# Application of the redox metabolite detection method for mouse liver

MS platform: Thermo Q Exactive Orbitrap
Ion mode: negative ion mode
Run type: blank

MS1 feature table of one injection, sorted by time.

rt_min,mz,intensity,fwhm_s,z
6.09,125.900,3.3e4,6,-
6.09,123.009,2.0e4,20,-
6.09,139.999,1.7e4,8,-
6.09,380.863,1.7e4,6,-
6.09,251.096,1.6e4,9,-
6.12,163.015,1.8e4,9,-
6.12,162.020,1.6e4,14,-
6.14,460.253,3.0e4,5,-
6.14,478.263,3.0e4,6,-
6.14,280.983,6.7e4,6,-
6.14,344.979,5.6e4,3,-
6.14,267.144,5.1e4,3,-
6.14,169.098,4.0e4,91,-
6.14,298.157,2.9e4,11,-
6.14,161.046,2.8e4,36,-
6.14,458.237,2.7e4,5,-
6.14,201.077,2.1e4,23,-
6.14,236.096,2.1e4,11,-
6.14,180.034,2.0e4,8,-
6.14,271.228,2.0e4,3,-
6.14,490.874,1.8e4,8,-
6.14,168.989,1.8e4,6,-
6.14,249.015,1.8e4,4,-
6.14,214.189,1.7e4,6,-
6.14,158.935,1.7e4,8,-
6.14,297.917,1.6e4,18,-
6.17,114.936,4.4e4,12,-
6.17,199.134,4.2e4,24,-
6.17,111.020,2.9e4,75,-
6.17,123.045,2.4e4,15,-
6.17,108.046,2.1e4,17,-
6.17,197.987,2.1e4,15,-
6.17,204.971,2.0e4,20,-
6.17,83.014,2.0e4,6,-
6.19,221.118,2.7e4,12,-
6.19,178.096,2.3e4,21,-
6.19,138.056,2.3e4,17,-
6.19,328.925,1.7e4,9,-
6.19,139.015,1.6e4,8,-
6.21,272.883,5.0e4,34,-
6.22,117.929,5.6e4,44,-
6.22,109.041,2.7e4,57,-
6.22,137.097,1.9e4,17,-
6.22,290.987,1.7e4,20,-
6.24,118.993,8.9e4,12,-
6.24,478.263,6.3e4,3,-
6.24,324.988,5.8e4,5,-
6.24,460.253,5.4e4,5,-
6.24,512.268,4.4e4,3,-
6.24,280.983,3.3e4,3,-
6.24,125.900,3.3e4,9,-
6.24,112.040,2.9e4,72,-
6.24,170.082,2.6e4,9,-
6.24,458.237,2.5e4,3,-
6.24,253.144,2.2e4,11,-
6.24,167.058,2.2e4,38,-
6.24,103.004,2.0e4,9,-
6.24,181.026,1.9e4,12,-
6.24,306.985,1.7e4,3,-
6.24,327.190,1.7e4,6,-
6.24,94.030,1.6e4,14,-
6.24,205.026,1.6e4,8,-
6.27,143.035,3.1e4,88,-
6.27,96.970,2.8e4,20,-
6.27,165.056,2.3e4,17,-
6.27,126.092,2.2e4,69,-
6.27,221.155,2.0e4,12,-
6.27,138.942,1.8e4,8,-
6.27,240.059,1.7e4,6,-
6.27,238.889,1.7e4,5,-
6.27,277.145,1.7e4,21,-
6.27,163.004,1.6e4,8,-
6.29,220.936,3.3e4,6,-
6.29,167.108,2.6e4,36,-
6.29,156.955,2.1e4,17,-
6.29,249.015,2.0e4,14,-
6.29,179.071,1.8e4,9,-
6.32,114.936,4.5e4,27,-
6.32,192.103,2.0e4,29,-
6.32,83.014,2.0e4,14,-
6.32,128.997,1.9e4,14,-
6.32,116.035,1.9e4,20,-
6.34,324.988,3.8e4,10,-
6.34,116.072,3.1e4,148,-
6.34,206.163,2.0e4,9,-
6.34,227.165,1.8e4,5,-
6.34,166.958,1.8e4,14,-
6.34,271.228,1.7e4,8,-
6.34,153.056,1.6e4,6,-
6.37,181.087,2.8e4,48,-
6.37,233.020,2.7e4,5,-
6.37,238.128,2.7e4,6,-
6.37,228.075,2.1e4,5,-
6.37,94.983,1.7e4,11,-
6.39,133.014,2.4e4,33,-
6.39,155.947,2.1e4,45,-
6.39,179.072,1.9e4,8,-
6.39,179.035,1.8e4,32,-
6.39,94.993,1.7e4,17,-
6.39,156.139,1.7e4,14,-
6.39,86.025,1.6e4,14,-
6.42,206.047,2.8e4,39,-
6.42,125.900,2.8e4,9,-
6.42,312.915,1.7e4,9,-
6.42,100.040,1.7e4,20,-
6.42,166.051,1.7e4,26,-
6.42,280.207,1.7e4,15,-
6.44,496.274,5.3e4,7,1
6.44,424.982,5.2e4,7,-
6.44,173.118,3.7e4,54,-
6.44,94.984,2.8e4,15,-
6.44,125.025,2.4e4,11,-
6.44,234.933,2.2e4,4,-
6.44,189.077,2.1e4,5,-
6.44,180.030,2.0e4,8,-
6.44,142.051,1.9e4,6,-
6.44,77.970,1.9e4,9,-
6.44,113.097,1.9e4,18,-
6.44,513.272,1.7e4,5,-
6.46,515.288,3.7e4,7,-
6.47,138.942,2.3e4,11,-
6.47,299.044,2.2e4,3,-
6.47,991.964,2.1e4,6,-
6.47,188.093,2.0e4,14,-
6.47,83.050,1.8e4,6,-
6.47,193.087,1.7e4,14,-
6.47,120.046,1.7e4,9,-
6.47,891.970,1.6e4,6,-
6.49,360.889,1.9e4,18,-
6.49,144.976,3.4e4,30,-
6.49,240.871,2.8e4,9,-
6.49,211.145,2.3e4,17,-
6.49,257.982,1.9e4,11,-
6.49,172.106,1.8e4,15,-
6.49,207.139,1.7e4,6,-
6.52,99.009,8.7e4,9,-
6.52,280.983,2.1e4,8,-
6.52,132.982,1.9e4,8,-
6.52,108.046,1.6e4,11,-
6.54,195.906,4.0e4,45,-
6.54,125.900,3.1e4,8,-
6.54,94.977,2.6e4,18,-
6.54,144.992,2.2e4,56,-
6.54,122.036,2.2e4,8,-
6.54,173.046,2.1e4,33,-
6.54,108.022,1.7e4,21,-
6.57,123.045,2.3e4,20,-
6.57,170.082,2.1e4,44,-
6.57,80.012,1.8e4,12,-
6.59,235.954,2.7e4,18,-
6.59,205.026,2.3e4,32,-
6.59,167.071,2.2e4,21,-
6.59,96.970,2.1e4,72,-
6.59,130.993,2.0e4,14,-
6.59,188.952,1.7e4,8,-
6.59,183.968,1.6e4,8,-
6.61,313.079,1.7e4,18,-
6.62,149.995,3.1e4,18,-
6.62,139.077,2.8e4,89,-
6.62,905.985,2.7e4,21,-
6.62,120.046,2.2e4,35,-
6.62,92.025,2.1e4,27,-
6.62,168.050,1.9e4,24,-
6.62,165.092,1.7e4,26,-
6.62,74.994,1.6e4,14,-
6.62,236.106,1.6e4,15,-
6.62,149.025,1.6e4,12,-
6.62,161.036,1.6e4,6,-
6.64,213.150,3.1e4,24,-
6.64,114.020,2.9e4,27,-
6.64,297.917,1.9e4,6,-
6.64,109.030,1.7e4,11,-
6.67,97.030,2.2e4,84,-
6.67,249.015,2.1e4,17,-
6.67,130.096,2.0e4,23,-
6.67,167.038,1.9e4,11,-
6.69,194.940,5.3e4,344,-
6.69,114.936,3.5e4,8,-
6.69,221.182,3.4e4,6,-
6.69,155.947,2.3e4,8,-
6.69,139.015,2.2e4,24,-
6.69,178.096,2.2e4,26,-
6.69,108.045,1.8e4,11,-
6.69,168.030,1.6e4,6,-
6.69,140.966,1.6e4,9,-
6.69,398.873,1.6e4,8,-
6.72,224.060,2.6e4,6,-
6.72,125.900,2.4e4,14,-
6.72,153.031,2.3e4,11,-
6.72,332.003,1.8e4,6,-
6.72,131.926,1.7e4,9,-
6.72,260.929,1.6e4,9,-
6.74,137.987,2.5e4,69,-
6.74,238.889,2.4e4,6,-
6.74,211.145,2.2e4,33,-
6.74,138.942,1.8e4,9,-
6.74,169.135,1.8e4,8,-
6.74,102.064,1.7e4,8,-
6.77,99.009,8.4e4,5,-
6.77,312.914,2.6e4,4,-
6.77,125.024,2.2e4,8,-
6.77,221.155,1.9e4,15,-
6.77,270.942,1.9e4,5,-
6.79,163.077,3.9e4,27,-
6.79,221.118,3.3e4,6,-
6.79,306.985,2.9e4,6,-
6.79,166.041,2.6e4,115,-
6.79,207.139,2.4e4,27,-
6.79,138.056,1.9e4,53,-
6.79,98.972,1.8e4,6,-
6.81,364.991,3.5e4,3,-
6.81,324.988,2.1e4,9,-
6.81,257.981,1.8e4,5,-
6.82,424.982,6.8e4,4,-
6.82,496.274,5.7e4,3,1
6.82,512.269,3.3e4,5,-
6.82,141.056,3.1e4,78,-
6.82,90.934,2.6e4,57,-
6.82,123.045,2.5e4,69,-
6.82,201.077,2.4e4,23,-
6.82,246.930,2.3e4,6,-
6.82,478.263,2.3e4,6,-
6.82,80.012,2.2e4,8,-
6.82,100.040,2.2e4,15,-
6.82,140.035,1.8e4,21,-
6.84,139.999,3.1e4,14,-
6.84,83.014,2.4e4,32,-
6.84,113.097,2.2e4,26,-
6.84,165.031,1.9e4,14,-
6.84,131.926,1.9e4,8,-
6.84,112.999,1.7e4,8,-
6.84,121.066,1.6e4,18,-
6.87,99.009,8.2e4,12,-
6.87,197.118,2.6e4,80,-
6.87,197.082,2.2e4,17,-
6.87,179.071,2.1e4,29,-
6.87,188.093,1.8e4,20,-
6.87,454.318,1.6e4,12,-
6.87,290.987,1.6e4,21,-
6.90,172.106,2.6e4,21,-
6.90,116.035,2.0e4,9,-
6.90,109.029,1.8e4,23,-
6.90,398.873,1.6e4,9,-
6.92,93.001,2.8e4,47,-
6.92,156.139,1.7e4,20,-
6.92,397.227,1.6e4,11,-
6.95,424.982,6.7e4,6,-
6.95,496.274,6.6e4,4,-
6.95,94.984,3.4e4,9,-
6.95,460.253,3.2e4,5,-
6.95,478.263,2.3e4,5,-
6.95,309.280,2.3e4,14,-
6.95,341.180,2.2e4,11,-
6.95,240.888,2.1e4,9,-
6.95,323.169,2.0e4,5,-
6.95,324.988,2.0e4,5,-
6.95,458.237,1.9e4,3,-
6.95,98.972,1.8e4,6,-
6.95,310.902,1.8e4,21,-
6.95,153.031,1.7e4,12,-
6.97,320.896,4.2e4,23,-
6.97,186.115,2.4e4,6,-
6.97,130.051,2.2e4,8,-
6.97,167.071,2.1e4,15,-
6.97,90.028,2.0e4,27,-
7.00,125.900,2.7e4,32,-
7.00,94.030,2.0e4,21,-
7.00,224.906,1.8e4,6,-
7.00,206.163,1.7e4,11,-
7.02,93.019,2.3e4,23,-
7.02,181.087,2.1e4,26,-
7.02,77.970,1.9e4,18,-
7.02,165.092,1.6e4,12,-
7.05,155.947,2.8e4,56,-
7.05,114.936,2.6e4,15,-
7.05,124.040,2.6e4,33,-
7.05,169.135,2.0e4,27,-
7.05,167.058,1.9e4,24,-
7.05,240.059,1.6e4,9,-
7.07,266.151,9.3e4,5,-
7.07,512.269,3.7e4,3,-
7.07,460.253,2.9e4,3,-
7.07,156.955,2.9e4,57,-
7.07,167.108,2.1e4,15,-
7.07,92.025,2.1e4,35,-
7.07,128.997,2.0e4,41,-
7.07,280.207,1.9e4,5,-
7.07,74.994,1.6e4,18,-
7.09,496.274,5.4e4,4,1
7.09,324.988,2.8e4,3,-
7.09,478.263,2.1e4,5,-
7.10,123.009,2.7e4,41,-
7.10,140.966,2.0e4,15,-
7.10,251.148,1.9e4,14,-
7.10,205.025,1.8e4,24,-
7.10,439.113,1.8e4,17,-
7.10,130.095,1.7e4,14,-
7.10,310.973,1.7e4,5,-
7.10,94.993,1.6e4,15,-
7.10,197.958,1.6e4,11,-
7.12,213.150,2.7e4,54,-
7.12,94.978,2.4e4,18,-
7.12,466.988,1.8e4,11,-
7.12,108.045,1.7e4,17,-
7.15,111.009,6.1e4,9,-
7.15,88.040,2.0e4,20,-
7.15,344.854,1.8e4,6,-
7.15,116.935,1.8e4,18,-
7.17,125.024,1.8e4,17,-
7.20,139.999,2.7e4,9,-
7.20,206.047,2.5e4,14,-
7.20,358.881,2.0e4,18,-
7.20,310.902,1.9e4,24,-
7.22,111.009,9.0e4,14,-
7.22,133.014,2.5e4,41,-
7.22,100.040,2.4e4,9,-
7.22,364.991,2.2e4,3,-
7.22,167.037,2.1e4,8,-
7.22,189.077,2.0e4,12,-
7.22,137.097,1.7e4,8,-
7.22,366.941,1.7e4,12,-
7.22,98.972,1.7e4,15,-
7.25,99.009,8.1e4,11,-
7.25,174.955,6.4e4,175,-
7.25,234.932,2.5e4,9,-
7.25,179.035,1.8e4,11,-
7.25,221.155,1.6e4,8,-
7.27,107.934,2.5e4,39,-
7.27,139.040,1.9e4,18,-
7.27,277.145,1.6e4,11,-
7.30,220.936,2.7e4,11,-
7.30,207.139,2.2e4,12,-
7.30,77.970,1.9e4,18,-
7.30,137.061,1.8e4,8,-
7.30,74.994,1.6e4,8,-
7.32,410.967,2.3e4,3,-
7.32,510.253,1.7e4,5,-
7.32,324.989,1.0e5,3,-
7.32,496.274,8.8e4,3,1
7.32,306.986,7.7e4,3,-
7.32,512.269,6.6e4,3,-
7.32,364.991,5.8e4,4,-
7.32,905.985,5.6e4,6,-
7.32,460.253,5.3e4,4,-
7.32,257.982,5.2e4,5,-
7.32,478.264,4.8e4,3,-
7.32,88.988,4.6e4,69,-
7.32,136.863,4.0e4,14,-
7.32,224.060,3.8e4,4,-
7.32,233.021,2.8e4,3,-
7.32,310.973,2.7e4,4,-
7.32,109.041,2.5e4,100,-
7.32,181.026,2.4e4,11,-
7.32,198.005,2.4e4,14,-
7.32,165.031,2.1e4,21,-
7.32,162.020,2.0e4,14,-
7.32,494.258,2.0e4,3,-
7.32,136.974,1.8e4,8,-
7.32,337.185,1.8e4,6,-
7.32,279.128,1.7e4,3,-
7.32,397.227,1.7e4,5,-
7.32,466.989,1.6e4,11,-
7.32,297.883,1.6e4,3,-
7.32,166.051,1.6e4,24,-
7.35,114.020,2.7e4,47,-
7.35,173.046,2.5e4,38,-
7.35,168.050,2.0e4,14,-
7.35,250.948,1.6e4,23,-
7.35,124.040,1.6e4,6,-
7.37,93.018,2.8e4,157,-
7.37,167.072,2.1e4,18,-
7.37,103.004,1.9e4,6,-
7.37,168.030,1.8e4,36,-
7.37,165.092,1.6e4,12,-
7.40,109.029,2.8e4,12,-
7.40,126.020,1.7e4,8,-
7.40,235.134,1.7e4,8,-
7.40,207.139,1.7e4,9,-
7.42,149.010,2.5e4,78,-
7.42,165.056,2.0e4,12,-
7.42,313.079,1.9e4,9,-
7.42,240.871,1.7e4,6,-
7.45,724.966,8.7e4,6,-
7.45,306.985,5.6e4,5,-
7.45,512.269,4.5e4,5,-
7.45,267.144,4.3e4,5,-
7.45,298.156,2.8e4,4,-
7.45,295.885,2.3e4,3,-
7.45,94.993,2.1e4,6,-
7.45,197.958,2.0e4,15,-
7.45,264.925,2.0e4,3,-
7.45,153.031,1.8e4,11,-
7.45,460.331,1.8e4,5,-
7.45,278.176,1.6e4,23,-
7.45,169.135,1.6e4,11,-
7.47,515.288,4.9e4,4,-
7.47,324.988,3.2e4,3,-
7.47,460.253,3.0e4,3,-
7.47,364.991,2.7e4,3,-
7.47,421.227,1.7e4,5,-
